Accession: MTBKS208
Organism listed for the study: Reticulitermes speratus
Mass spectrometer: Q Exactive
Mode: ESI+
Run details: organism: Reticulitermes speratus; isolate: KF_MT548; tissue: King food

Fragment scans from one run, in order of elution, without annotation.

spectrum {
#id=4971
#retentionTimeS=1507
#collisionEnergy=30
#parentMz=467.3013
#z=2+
Product m/z, INTENSITY %
73.0290, 8
80.0551, 9
87.0444, 14
89.0605, 100
91.5897, 12
91.5956, 9
102.0680, 11
124.0809, 8
133.0863, 72
134.0892, 6
155.0994, 10
177.1122, 21
283.1750, 6
882.0930, 5
}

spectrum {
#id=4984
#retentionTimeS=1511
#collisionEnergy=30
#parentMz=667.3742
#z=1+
Product m/z, INTENSITY %
53.9818, 26
60.9029, 28
132.8406, 29
589.9316, 36
667.3679, 100
}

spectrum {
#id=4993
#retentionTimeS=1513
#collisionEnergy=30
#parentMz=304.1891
Product m/z, INTENSITY %
69.0707, 27
111.1174, 100
112.1207, 8
199.1697, 7
}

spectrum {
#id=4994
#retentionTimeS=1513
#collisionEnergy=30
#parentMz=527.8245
Product m/z, INTENSITY %
52.0737, 56
87.0432, 66
300.8716, 76
302.2254, 100
}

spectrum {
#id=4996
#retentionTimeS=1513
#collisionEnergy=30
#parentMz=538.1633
Product m/z, INTENSITY %
91.0578, 24
149.0457, 18
167.0554, 40
168.0569, 17
169.0529, 12
223.0633, 18
239.0949, 15
299.0623, 100
300.0625, 59
301.0604, 59
345.9764, 17
346.9740, 13
416.0367, 12
417.0338, 15
}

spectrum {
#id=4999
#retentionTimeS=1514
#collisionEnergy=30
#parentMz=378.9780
Product m/z, INTENSITY %
73.9052, 42
89.0605, 98
162.0776, 46
227.8771, 49
251.1698, 46
296.9350, 100
337.9742, 98
340.4031, 50
}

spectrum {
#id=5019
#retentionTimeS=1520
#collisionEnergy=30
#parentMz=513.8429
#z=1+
Product m/z, INTENSITY %
56.0060, 63
59.9899, 73
71.0872, 76
78.9103, 69
122.9256, 89
153.1726, 94
261.9957, 86
360.3307, 100
424.3671, 92
433.6551, 84
}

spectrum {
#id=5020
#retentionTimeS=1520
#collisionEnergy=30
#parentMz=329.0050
Product m/z, INTENSITY %
98.9848, 100
112.8963, 3
114.8932, 2
122.9250, 3
159.0421, 6
174.9924, 11
176.9888, 4
184.9692, 3
264.8736, 3
282.8850, 3
}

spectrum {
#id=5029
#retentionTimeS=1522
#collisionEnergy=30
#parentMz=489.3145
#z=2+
Product m/z, INTENSITY %
87.0449, 10
89.0605, 100
91.5889, 11
91.5940, 37
102.0680, 17
122.9246, 20
133.0862, 76
166.0772, 12
177.1123, 30
192.4327, 11
243.1494, 11
335.2010, 12
440.6736, 11
708.1231, 12
}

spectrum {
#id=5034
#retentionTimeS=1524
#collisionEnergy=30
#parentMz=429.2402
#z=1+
Product m/z, INTENSITY %
51.7460, 38
52.5166, 48
55.9977, 44
57.0750, 45
57.2444, 49
57.2753, 53
63.6460, 55
67.5196, 44
79.1527, 51
91.5940, 100
108.5316, 54
410.2321, 60
}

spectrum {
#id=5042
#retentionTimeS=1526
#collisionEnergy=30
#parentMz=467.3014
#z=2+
Product m/z, INTENSITY %
80.0552, 15
87.0447, 12
89.0606, 100
91.5892, 18
91.5949, 27
102.0681, 17
133.0862, 91
177.1123, 36
212.3311, 11
222.9193, 11
535.9834, 11
830.6801, 10
833.2727, 10
922.7994, 11
}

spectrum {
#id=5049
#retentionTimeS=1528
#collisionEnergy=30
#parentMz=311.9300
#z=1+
Product m/z, INTENSITY %
91.0552, 58
96.9225, 59
106.9513, 40
129.1550, 42
149.0242, 75
251.0480, 100
265.9137, 41
271.8588, 43
277.9995, 43
}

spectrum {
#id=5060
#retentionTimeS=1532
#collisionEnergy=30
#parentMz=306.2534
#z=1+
Product m/z, INTENSITY %
55.0551, 2
69.0707, 40
70.0741, 15
71.0499, 3
111.1174, 100
112.1207, 83
113.1240, 8
199.1698, 4
200.1728, 8
201.1755, 3
}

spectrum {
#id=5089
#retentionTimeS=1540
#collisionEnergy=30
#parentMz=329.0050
Product m/z, INTENSITY %
98.9848, 100
114.8940, 2
159.0422, 4
174.9921, 10
176.9890, 3
}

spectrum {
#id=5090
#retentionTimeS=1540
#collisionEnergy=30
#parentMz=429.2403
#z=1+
Product m/z, INTENSITY %
53.2220, 9
77.7292, 12
87.4900, 15
91.5917, 100
108.0408, 12
109.1970, 12
152.4742, 14
179.7378, 14
275.7494, 15
}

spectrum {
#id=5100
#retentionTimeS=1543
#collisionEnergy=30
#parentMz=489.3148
Product m/z, INTENSITY %
57.0707, 68
73.0293, 18
80.0553, 19
87.0450, 15
89.0606, 100
102.0680, 16
133.0864, 86
177.1129, 21
327.2537, 17
328.2573, 16
}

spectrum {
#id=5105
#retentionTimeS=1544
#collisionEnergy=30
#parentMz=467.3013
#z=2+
Product m/z, INTENSITY %
80.0552, 7
87.0448, 13
89.0606, 100
91.5931, 31
97.6397, 6
98.2678, 8
102.0682, 16
124.0808, 8
131.0712, 7
133.0862, 86
150.3935, 6
155.0988, 11
177.1122, 37
759.1802, 8
}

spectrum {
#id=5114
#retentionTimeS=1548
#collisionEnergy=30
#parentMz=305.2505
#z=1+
Product m/z, INTENSITY %
69.0707, 31
70.0741, 4
71.0499, 2
111.1174, 100
112.1207, 22
199.1696, 6
200.1730, 2
}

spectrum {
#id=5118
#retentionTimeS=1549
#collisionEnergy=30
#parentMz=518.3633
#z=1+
Product m/z, INTENSITY %
53.9571, 22
101.0402, 25
149.0114, 24
183.1055, 24
344.3427, 27
357.2082, 100
375.2221, 28
376.2229, 23
418.4087, 28
}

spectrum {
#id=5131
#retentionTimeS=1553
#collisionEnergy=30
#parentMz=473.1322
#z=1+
Product m/z, INTENSITY %
91.9219, 39
122.9246, 100
258.8279, 36
418.4142, 41
424.4511, 40
}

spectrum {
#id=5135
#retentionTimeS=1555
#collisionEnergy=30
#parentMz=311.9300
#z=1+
Product m/z, INTENSITY %
52.0559, 41
55.9063, 56
91.0547, 100
97.1186, 59
149.0238, 100
251.0467, 98
252.0501, 86
}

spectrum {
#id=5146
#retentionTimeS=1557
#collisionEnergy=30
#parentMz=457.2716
Product m/z, INTENSITY %
50.0283, 64
57.0823, 70
64.9289, 68
84.0814, 76
98.9439, 82
170.1713, 96
218.2296, 98
231.1580, 87
307.1639, 80
428.0648, 100
}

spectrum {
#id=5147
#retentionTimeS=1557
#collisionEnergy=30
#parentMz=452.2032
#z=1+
Product m/z, INTENSITY %
57.0344, 25
75.0448, 42
93.0555, 100
114.0918, 48
132.0446, 27
150.0555, 12
151.9433, 11
248.1514, 12
355.8224, 13
}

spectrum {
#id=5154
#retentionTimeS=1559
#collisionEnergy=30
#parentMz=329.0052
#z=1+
Product m/z, INTENSITY %
98.9848, 100
116.9955, 3
124.9233, 2
159.0424, 4
174.9919, 9
176.9897, 4
184.9699, 3
264.8753, 2
}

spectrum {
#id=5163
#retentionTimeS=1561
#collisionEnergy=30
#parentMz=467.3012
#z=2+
Product m/z, INTENSITY %
73.0293, 12
80.7173, 7
87.0449, 9
89.0606, 100
91.5896, 8
91.5947, 14
102.0684, 11
103.4957, 8
130.7441, 7
133.0865, 86
177.1125, 31
499.8351, 8
637.3217, 8
654.8448, 7
}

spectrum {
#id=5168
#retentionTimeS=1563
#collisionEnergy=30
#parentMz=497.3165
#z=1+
Product m/z, INTENSITY %
91.9937, 26
108.9919, 25
150.1030, 25
347.2493, 27
410.2709, 100
411.2751, 41
}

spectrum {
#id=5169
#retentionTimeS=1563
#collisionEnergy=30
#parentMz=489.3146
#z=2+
Product m/z, INTENSITY %
80.0554, 17
89.0605, 100
91.5914, 34
102.0681, 17
122.9248, 14
124.0808, 10
133.0862, 80
177.1124, 42
199.8529, 9
242.8539, 8
327.2520, 17
506.2481, 8
858.3687, 10
944.3942, 10
}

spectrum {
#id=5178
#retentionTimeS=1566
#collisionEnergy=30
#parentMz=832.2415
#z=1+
Product m/z, INTENSITY %
91.0580, 68
167.0562, 50
217.1595, 38
225.0431, 53
239.0948, 75
287.7567, 49
299.0628, 43
355.0693, 100
412.4574, 40
}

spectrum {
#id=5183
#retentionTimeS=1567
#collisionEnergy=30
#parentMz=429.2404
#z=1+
Product m/z, INTENSITY %
56.0426, 72
76.9840, 72
139.9156, 100
180.8125, 85
281.2326, 80
327.0386, 87
}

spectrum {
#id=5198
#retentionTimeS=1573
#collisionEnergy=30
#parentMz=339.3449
Product m/z, INTENSITY %
57.0709, 38
62.9149, 40
81.0237, 42
83.0860, 45
87.9994, 43
90.9769, 40
93.9786, 33
95.0861, 49
97.1023, 35
111.1172, 100
122.9250, 97
145.0888, 45
145.0999, 43
161.9177, 39
}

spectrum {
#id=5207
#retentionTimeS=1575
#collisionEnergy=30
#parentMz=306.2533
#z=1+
Product m/z, INTENSITY %
55.0551, 2
69.0707, 37
70.0741, 18
71.0500, 3
111.1175, 100
112.1208, 85
113.1241, 9
199.1696, 4
200.1732, 8
201.1757, 2
}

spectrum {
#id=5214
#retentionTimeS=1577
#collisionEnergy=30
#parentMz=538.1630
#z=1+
Product m/z, INTENSITY %
91.0581, 29
149.0450, 19
167.0557, 56
168.0563, 15
169.0534, 11
223.0641, 13
225.0439, 15
299.0621, 100
300.0630, 74
301.0602, 69
302.0609, 12
346.9743, 17
361.0284, 12
417.0320, 16
}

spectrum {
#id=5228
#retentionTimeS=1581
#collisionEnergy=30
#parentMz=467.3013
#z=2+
Product m/z, INTENSITY %
73.0291, 13
80.0553, 14
87.0449, 12
89.0605, 100
91.5952, 16
102.0674, 7
106.7427, 7
124.0807, 9
133.0864, 80
155.0991, 9
177.1124, 38
353.7087, 9
550.7122, 8
730.5421, 7
}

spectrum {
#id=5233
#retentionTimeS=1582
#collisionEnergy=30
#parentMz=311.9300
Product m/z, INTENSITY %
65.0854, 25
91.0547, 100
98.9850, 38
106.9519, 37
120.1322, 32
149.0242, 57
251.0475, 57
}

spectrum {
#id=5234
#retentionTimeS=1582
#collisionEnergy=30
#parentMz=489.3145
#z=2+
Product m/z, INTENSITY %
73.0292, 12
87.0446, 11
89.0605, 100
91.5925, 41
102.0681, 19
122.9253, 19
133.0863, 67
149.1186, 10
177.1128, 27
449.7235, 13
576.9988, 12
741.8520, 11
853.2799, 10
871.3634, 11
}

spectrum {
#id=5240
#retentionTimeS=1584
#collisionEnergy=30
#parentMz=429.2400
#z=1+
Product m/z, INTENSITY %
56.0413, 63
189.8475, 81
218.2441, 90
326.1270, 100
379.3891, 86
}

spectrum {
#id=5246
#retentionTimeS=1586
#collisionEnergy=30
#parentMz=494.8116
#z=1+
Product m/z, INTENSITY %
53.9154, 63
57.0535, 73
62.0424, 64
62.9681, 80
79.0268, 70
122.9246, 100
266.2144, 99
450.4478, 100
456.0861, 90
493.3112, 86
}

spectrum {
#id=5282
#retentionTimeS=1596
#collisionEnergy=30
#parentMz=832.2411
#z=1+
Product m/z, INTENSITY %
75.1091, 59
91.0583, 100
239.0965, 82
355.0693, 91
387.7607, 69
709.1003, 76
737.0002, 81
769.1898, 98
}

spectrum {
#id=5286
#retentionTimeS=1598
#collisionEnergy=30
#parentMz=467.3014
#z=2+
Product m/z, INTENSITY %
73.0294, 8
80.0555, 8
87.0449, 10
89.0606, 100
91.5887, 11
91.5949, 26
102.0681, 12
103.4625, 8
124.0813, 9
131.0705, 8
133.0865, 60
146.0938, 11
177.1127, 34
490.0850, 8
}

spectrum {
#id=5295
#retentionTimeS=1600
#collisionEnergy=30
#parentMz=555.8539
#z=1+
Product m/z, INTENSITY %
71.0408, 63
89.0597, 100
101.9825, 77
275.8144, 77
463.0898, 89
}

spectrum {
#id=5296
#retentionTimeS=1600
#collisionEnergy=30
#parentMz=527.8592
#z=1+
Product m/z, INTENSITY %
51.0797, 53
139.9151, 100
148.0874, 68
154.9402, 71
343.2608, 75
370.8132, 75
423.3096, 81
504.3470, 80
}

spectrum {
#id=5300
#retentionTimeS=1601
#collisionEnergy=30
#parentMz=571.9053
Product m/z, INTENSITY %
57.0572, 83
130.1720, 95
172.9583, 100
195.9823, 97
}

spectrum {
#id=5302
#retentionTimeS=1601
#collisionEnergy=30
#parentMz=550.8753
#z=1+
Product m/z, INTENSITY %
50.0717, 81
58.9227, 92
225.0422, 88
334.9530, 100
}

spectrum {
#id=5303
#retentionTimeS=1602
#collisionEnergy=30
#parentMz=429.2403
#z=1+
Product m/z, INTENSITY %
58.6225, 43
60.1582, 41
80.5972, 44
91.5910, 100
91.5958, 51
114.6809, 46
164.6926, 55
225.4010, 52
251.7059, 48
267.6277, 50
320.0748, 63
327.0757, 73
395.5502, 52
395.8116, 54
}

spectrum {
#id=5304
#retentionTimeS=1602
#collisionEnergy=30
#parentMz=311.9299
Product m/z, INTENSITY %
91.0547, 100
98.9844, 42
131.0149, 45
149.0235, 71
210.0314, 45
248.9023, 61
251.0471, 96
}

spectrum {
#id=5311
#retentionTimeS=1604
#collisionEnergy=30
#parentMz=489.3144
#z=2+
Product m/z, INTENSITY %
80.0553, 12
87.0447, 21
89.0607, 100
91.5939, 46
102.0682, 23
122.9250, 28
133.0861, 96
177.1125, 26
228.8132, 14
251.5388, 13
533.3176, 13
592.2109, 12
614.9510, 13
818.8570, 13
}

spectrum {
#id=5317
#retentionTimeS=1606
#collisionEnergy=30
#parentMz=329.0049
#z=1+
Product m/z, INTENSITY %
98.9848, 100
116.9952, 2
159.0420, 5
174.9927, 10
176.9889, 4
184.9700, 3
}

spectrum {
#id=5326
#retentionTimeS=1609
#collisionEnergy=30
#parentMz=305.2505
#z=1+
Product m/z, INTENSITY %
69.0707, 30
70.0740, 4
111.1174, 100
112.1207, 22
199.1695, 6
200.1731, 2
}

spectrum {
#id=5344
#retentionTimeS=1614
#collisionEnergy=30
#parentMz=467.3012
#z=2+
Product m/z, INTENSITY %
73.0291, 12
80.0552, 14
87.0447, 11
89.0607, 100
91.5922, 22
102.0681, 20
133.0863, 90
149.1188, 9
177.1126, 27
199.1264, 10
220.8696, 9
330.6288, 10
518.5164, 10
556.2581, 9
}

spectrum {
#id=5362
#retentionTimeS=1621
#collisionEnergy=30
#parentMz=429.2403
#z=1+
Product m/z, INTENSITY %
64.0255, 74
139.9165, 100
225.1418, 92
369.1226, 96
}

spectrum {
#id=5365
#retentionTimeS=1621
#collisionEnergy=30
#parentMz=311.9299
Product m/z, INTENSITY %
91.0549, 100
114.8935, 46
164.1038, 38
248.9043, 43
251.0472, 68
}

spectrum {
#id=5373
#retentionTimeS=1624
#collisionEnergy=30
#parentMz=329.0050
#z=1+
Product m/z, INTENSITY %
98.9848, 100
112.8965, 2
116.9955, 3
159.0425, 5
174.9925, 12
176.9887, 3
}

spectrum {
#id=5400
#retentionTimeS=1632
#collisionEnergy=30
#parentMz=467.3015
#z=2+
Product m/z, INTENSITY %
80.0549, 17
89.0605, 100
91.5888, 13
91.5949, 45
102.0677, 11
122.9256, 9
124.0811, 17
133.0862, 86
177.1125, 34
250.4357, 9
270.1200, 9
552.2582, 10
707.7478, 9
883.1619, 10
}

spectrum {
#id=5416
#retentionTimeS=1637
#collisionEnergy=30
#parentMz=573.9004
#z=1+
Product m/z, INTENSITY %
61.4982, 23
79.2009, 18
84.5682, 20
86.3512, 19
91.5926, 100
92.4601, 18
112.5554, 18
116.7655, 20
160.8526, 21
190.4892, 26
354.8293, 21
426.8010, 30
}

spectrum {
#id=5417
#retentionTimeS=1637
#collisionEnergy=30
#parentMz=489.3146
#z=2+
Product m/z, INTENSITY %
80.0553, 11
87.0439, 9
89.0605, 100
91.5898, 17
91.5957, 11
122.9248, 15
133.0864, 51
137.9705, 7
150.1647, 7
155.0986, 8
177.1123, 21
228.4424, 7
582.4108, 7
852.8179, 9
}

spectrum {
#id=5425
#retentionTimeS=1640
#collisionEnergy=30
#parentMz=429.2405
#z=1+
Product m/z, INTENSITY %
95.9208, 28
128.0057, 28
169.9324, 32
180.8268, 32
225.1801, 33
340.7995, 100
}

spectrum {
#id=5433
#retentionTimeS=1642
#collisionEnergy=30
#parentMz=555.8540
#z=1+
Product m/z, INTENSITY %
92.8592, 80
135.1687, 81
163.0015, 97
244.8520, 100
472.1743, 87
496.8730, 85
550.4584, 90
}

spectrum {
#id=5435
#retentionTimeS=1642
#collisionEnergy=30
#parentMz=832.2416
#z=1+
Product m/z, INTENSITY %
91.0582, 82
115.0508, 56
138.1454, 56
144.9274, 54
206.7809, 71
239.0959, 100
299.0626, 95
367.9932, 69
492.4121, 71
684.2777, 70
}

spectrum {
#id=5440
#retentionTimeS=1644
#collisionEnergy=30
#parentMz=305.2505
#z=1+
Product m/z, INTENSITY %
69.0707, 31
70.0740, 4
71.0499, 2
111.1174, 100
112.1207, 23
199.1696, 6
200.1729, 2
}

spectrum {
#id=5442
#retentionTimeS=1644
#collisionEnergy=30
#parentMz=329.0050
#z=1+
Product m/z, INTENSITY %
98.9848, 100
112.8962, 2
159.0420, 9
174.9923, 9
176.9887, 2
252.9980, 2
}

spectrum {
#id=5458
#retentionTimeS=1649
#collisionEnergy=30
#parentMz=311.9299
Product m/z, INTENSITY %
73.9781, 35
91.0548, 58
96.9219, 52
106.9512, 52
149.0235, 91
160.8400, 48
251.0466, 100
280.1293, 46
}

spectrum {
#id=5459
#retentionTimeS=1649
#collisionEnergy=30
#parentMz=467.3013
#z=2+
Product m/z, INTENSITY %
89.0606, 100
91.5915, 32
91.5967, 10
106.4633, 8
124.0811, 17
133.0863, 84
155.0987, 13
177.1127, 23
221.1376, 11
351.9955, 9
458.0763, 9
460.2726, 9
779.0661, 9
897.9073, 9
}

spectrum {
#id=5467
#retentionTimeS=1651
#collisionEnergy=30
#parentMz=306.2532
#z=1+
Product m/z, INTENSITY %
69.0707, 38
70.0740, 17
71.0501, 3
111.1174, 100
112.1208, 83
113.1240, 8
199.1696, 4
200.1732, 9
}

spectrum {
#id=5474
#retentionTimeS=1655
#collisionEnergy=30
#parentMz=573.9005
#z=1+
Product m/z, INTENSITY %
54.2388, 35
56.5605, 36
91.5913, 100
91.5965, 48
151.4204, 41
175.5793, 45
191.7943, 43
192.1978, 47
248.6282, 44
255.4033, 45
257.4681, 42
302.4906, 41
}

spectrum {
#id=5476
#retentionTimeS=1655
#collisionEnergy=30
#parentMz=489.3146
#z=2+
Product m/z, INTENSITY %
73.0293, 14
87.0449, 12
89.0607, 100
91.5910, 44
91.5966, 22
94.7392, 12
122.9250, 18
124.0806, 12
133.0864, 97
177.1123, 26
271.3146, 14
340.7984, 27
430.6584, 15
430.7959, 25
}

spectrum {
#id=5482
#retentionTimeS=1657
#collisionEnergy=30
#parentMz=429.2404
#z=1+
Product m/z, INTENSITY %
66.4646, 52
73.4213, 48
75.4832, 57
76.7636, 49
82.8365, 52
84.5933, 64
91.5904, 100
91.5953, 64
125.0844, 57
283.7784, 76
317.8631, 81
}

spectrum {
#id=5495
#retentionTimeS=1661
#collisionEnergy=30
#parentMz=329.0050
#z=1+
Product m/z, INTENSITY %
98.9848, 100
122.9245, 2
159.0421, 5
174.9930, 8
176.9894, 2
264.8724, 2
}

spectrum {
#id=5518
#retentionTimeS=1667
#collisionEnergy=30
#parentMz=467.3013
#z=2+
Product m/z, INTENSITY %
74.9531, 7
89.0606, 100
91.5915, 17
97.7476, 7
102.0682, 14
133.0863, 76
135.3901, 8
139.9149, 8
149.1185, 9
177.1124, 30
181.1026, 9
197.5280, 8
556.4286, 9
661.4149, 12
}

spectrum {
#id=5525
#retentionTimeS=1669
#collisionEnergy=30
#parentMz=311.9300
Product m/z, INTENSITY %
91.0550, 100
98.9194, 39
141.9890, 38
149.0240, 70
251.0480, 74
}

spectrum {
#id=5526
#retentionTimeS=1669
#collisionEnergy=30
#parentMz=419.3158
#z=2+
Product m/z, INTENSITY %
71.0865, 85
71.6627, 11
85.1018, 37
91.5938, 54
122.3193, 19
122.9258, 16
149.0235, 100
177.0268, 14
180.8185, 14
201.8463, 13
275.4939, 13
}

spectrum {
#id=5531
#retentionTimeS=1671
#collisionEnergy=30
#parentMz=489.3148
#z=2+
Product m/z, INTENSITY %
89.0606, 100
91.5888, 20
91.5950, 37
122.9248, 30
131.0621, 14
133.0865, 90
139.9151, 13
151.3639, 13
177.1124, 38
220.2021, 12
221.1395, 19
285.2870, 13
346.8857, 13
743.3124, 13
}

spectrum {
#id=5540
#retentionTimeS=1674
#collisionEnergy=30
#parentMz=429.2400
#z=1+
Product m/z, INTENSITY %
122.9253, 86
143.8938, 99
228.9304, 100
260.7462, 81
}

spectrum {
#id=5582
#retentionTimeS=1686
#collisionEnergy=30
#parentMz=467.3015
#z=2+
Product m/z, INTENSITY %
73.0293, 14
80.0554, 16
87.0446, 10
89.0605, 100
91.5903, 14
91.5953, 10
122.9250, 9
133.0863, 94
146.5955, 9
155.0990, 16
177.1121, 30
221.1396, 8
573.3181, 11
891.7966, 12
}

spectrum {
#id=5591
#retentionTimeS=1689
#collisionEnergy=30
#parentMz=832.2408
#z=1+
Product m/z, INTENSITY %
91.0579, 100
167.0557, 60
178.2301, 44
225.0445, 52
239.0947, 50
285.0099, 79
299.0614, 89
355.0696, 91
356.0702, 49
361.7289, 45
415.0393, 58
475.8067, 51
738.4546, 55
830.1257, 68
}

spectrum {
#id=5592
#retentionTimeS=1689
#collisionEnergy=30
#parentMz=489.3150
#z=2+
Product m/z, INTENSITY %
80.0553, 13
87.0447, 11
89.0605, 100
91.5913, 28
102.0682, 9
122.9246, 10
133.0862, 75
155.0992, 16
177.1123, 33
221.1385, 7
340.8008, 12
359.0285, 8
430.7952, 8
556.1377, 8
}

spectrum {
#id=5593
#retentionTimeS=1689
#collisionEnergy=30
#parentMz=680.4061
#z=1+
Product m/z, INTENSITY %
80.0769, 32
85.0292, 100
107.9429, 32
149.8950, 42
195.8059, 50
341.1876, 48
407.4362, 42
}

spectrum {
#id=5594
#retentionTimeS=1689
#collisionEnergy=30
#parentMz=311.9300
Product m/z, INTENSITY %
69.9060, 34
91.0551, 73
98.9851, 67
115.8925, 38
149.0237, 100
251.0471, 73
252.0511, 49
}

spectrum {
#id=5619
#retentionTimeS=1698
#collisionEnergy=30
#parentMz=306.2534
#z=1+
Product m/z, INTENSITY %
55.0550, 2
69.0707, 38
70.0740, 18
71.0499, 3
111.1174, 100
112.1208, 88
113.1241, 9
199.1696, 3
200.1732, 8
201.1756, 2
}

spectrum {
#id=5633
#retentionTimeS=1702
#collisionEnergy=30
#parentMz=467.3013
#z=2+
Product m/z, INTENSITY %
73.0293, 9
80.0555, 8
87.0448, 16
89.0605, 100
91.5946, 14
111.0737, 7
124.0813, 9
133.0864, 77
149.1175, 10
155.0997, 8
177.1124, 21
424.8860, 7
454.8721, 8
521.4525, 8
}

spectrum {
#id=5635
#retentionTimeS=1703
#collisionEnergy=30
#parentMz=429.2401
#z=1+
Product m/z, INTENSITY %
67.9420, 76
73.9692, 79
147.1353, 95
308.3733, 96
314.7361, 100
}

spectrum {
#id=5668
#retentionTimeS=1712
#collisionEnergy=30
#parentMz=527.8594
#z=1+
Product m/z, INTENSITY %
61.9683, 79
75.9749, 73
161.9704, 99
195.8091, 88
266.1817, 100
377.0838, 98
417.3629, 97
}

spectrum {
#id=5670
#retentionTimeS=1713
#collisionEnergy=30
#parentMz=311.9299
Product m/z, INTENSITY %
59.0285, 36
61.9064, 42
71.9396, 41
78.9405, 59
91.0548, 100
98.9850, 74
118.9570, 49
149.0229, 66
193.8912, 65
251.0471, 66
253.2767, 55
}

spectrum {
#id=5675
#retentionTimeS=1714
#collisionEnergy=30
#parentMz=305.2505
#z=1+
Product m/z, INTENSITY %
69.0706, 31
70.0740, 4
111.1174, 100
112.1207, 22
199.1695, 6
200.1729, 2
}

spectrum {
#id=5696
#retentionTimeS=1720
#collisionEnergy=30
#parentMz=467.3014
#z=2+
Product m/z, INTENSITY %
73.0291, 11
80.0552, 10
87.0449, 17
89.0606, 100
91.5897, 18
91.5956, 13
114.9175, 8
122.9246, 13
124.0812, 15
125.6957, 8
133.0864, 78
177.1127, 28
558.7932, 9
903.0991, 12
}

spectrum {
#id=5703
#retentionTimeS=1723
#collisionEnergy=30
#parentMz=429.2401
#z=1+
Product m/z, INTENSITY %
85.0684, 68
107.9949, 76
258.8716, 100
261.7581, 93
404.8403, 93
}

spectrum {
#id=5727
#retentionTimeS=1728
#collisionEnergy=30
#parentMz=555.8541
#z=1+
Product m/z, INTENSITY %
122.9246, 89
139.0413, 78
381.3210, 100
412.0575, 94
}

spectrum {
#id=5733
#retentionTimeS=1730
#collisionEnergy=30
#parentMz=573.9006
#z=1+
Product m/z, INTENSITY %
143.9418, 74
195.1974, 78
242.2063, 85
358.8432, 80
414.2706, 100
}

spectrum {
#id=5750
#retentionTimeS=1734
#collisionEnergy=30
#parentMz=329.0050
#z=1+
Product m/z, INTENSITY %
98.9848, 100
116.9955, 3
124.9229, 3
159.0424, 4
174.9925, 12
176.9902, 5
}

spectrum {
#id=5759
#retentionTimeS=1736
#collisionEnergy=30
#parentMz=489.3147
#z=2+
Product m/z, INTENSITY %
73.0293, 16
80.0555, 20
87.0450, 19
89.0604, 100
91.5904, 27
91.5963, 21
102.0680, 14
122.9252, 15
124.0806, 15
133.0864, 78
175.0974, 12
177.1126, 32
760.0506, 12
800.3644, 12
}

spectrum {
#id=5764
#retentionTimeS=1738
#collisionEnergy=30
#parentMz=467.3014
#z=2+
Product m/z, INTENSITY %
73.0291, 12
89.0607, 100
90.3685, 10
91.5923, 40
102.0682, 13
133.0862, 70
142.0179, 9
142.2217, 11
177.1122, 23
281.1152, 10
314.0627, 9
520.1611, 9
609.8705, 12
848.6719, 13
}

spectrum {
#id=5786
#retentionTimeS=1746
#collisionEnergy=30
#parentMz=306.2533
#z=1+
Product m/z, INTENSITY %
69.0708, 39
70.0741, 17
71.0499, 3
111.1175, 100
112.1208, 82
113.1240, 9
199.1697, 3
200.1732, 7
}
